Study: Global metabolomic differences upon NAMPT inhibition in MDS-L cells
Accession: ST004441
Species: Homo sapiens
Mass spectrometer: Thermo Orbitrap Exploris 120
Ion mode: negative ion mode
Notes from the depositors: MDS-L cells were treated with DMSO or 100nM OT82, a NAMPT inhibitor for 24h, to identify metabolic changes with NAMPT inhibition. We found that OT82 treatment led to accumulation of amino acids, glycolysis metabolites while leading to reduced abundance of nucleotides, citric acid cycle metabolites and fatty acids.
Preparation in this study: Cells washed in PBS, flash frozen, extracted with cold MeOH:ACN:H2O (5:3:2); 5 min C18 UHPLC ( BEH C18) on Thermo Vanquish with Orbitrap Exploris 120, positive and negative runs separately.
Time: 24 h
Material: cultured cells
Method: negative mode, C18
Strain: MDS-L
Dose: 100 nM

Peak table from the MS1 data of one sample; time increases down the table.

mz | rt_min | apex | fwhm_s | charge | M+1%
654.461 | 2.75 | 4.1e4 | 2 | - | -
227.129 | 2.75 | 3.6e4 | 3 | - | -
134.047 | 2.75 | 3.0e4 | 4 | - | -
583.513 | 2.76 | 2.9e5 | 3 | 1 | 43
661.490 | 2.76 | 3.7e4 | 2 | - | -
687.578 | 2.76 | 3.3e4 | 3 | - | -
299.114 | 2.76 | 2.6e4 | 5 | - | -
94.981 | 2.76 | 1.5e5 | 62 | - | -
349.205 | 2.76 | 4.2e4 | 3 | - | -
66.018 | 2.76 | 4.1e4 | 5 | - | -
597.368 | 2.76 | 4.0e4 | 5 | - | -
399.975 | 2.76 | 3.2e4 | 2 | - | -
130.931 | 2.76 | 3.1e4 | 4 | - | -
87.009 | 2.77 | 2.8e5 | 28 | - | -
487.268 | 2.77 | 4.6e4 | 4 | - | -
75.009 | 2.77 | 4.0e4 | 4 | - | -
111.009 | 2.77 | 4.0e4 | 2 | - | -
289.093 | 2.77 | 3.6e4 | 7 | - | -
83.050 | 2.77 | 3.3e4 | 8 | - | -
702.543 | 2.77 | 3.1e4 | 2 | - | -
309.153 | 2.77 | 2.8e4 | 1 | - | -
233.103 | 2.77 | 3.5e4 | 2 | - | -
445.336 | 2.77 | 3.0e4 | 3 | - | -
473.283 | 2.77 | 2.6e4 | 2 | - | -
360.193 | 2.78 | 4.9e4 | 2 | - | -
141.924 | 2.78 | 4.1e4 | 6 | - | -
303.109 | 2.78 | 3.5e4 | 8 | - | -
211.134 | 2.78 | 3.2e4 | 5 | - | -
366.222 | 2.78 | 3.2e4 | 4 | - | -
446.171 | 2.78 | 3.1e4 | 2 | - | -
538.377 | 2.78 | 3.1e4 | 2 | - | -
171.030 | 2.78 | 4.1e4 | 6 | - | -
129.976 | 2.78 | 3.5e4 | 8 | - | -
306.201 | 2.78 | 3.2e4 | 3 | - | -
315.181 | 2.78 | 3.0e4 | 3 | - | -
271.155 | 2.78 | 2.7e4 | 2 | - | -
369.301 | 2.78 | 3.3e4 | 3 | - | -
411.348 | 2.79 | 5.7e4 | 3 | - | -
609.528 | 2.79 | 1.1e5 | 2 | 1 | 56
486.273 | 2.79 | 3.7e4 | 3 | - | -
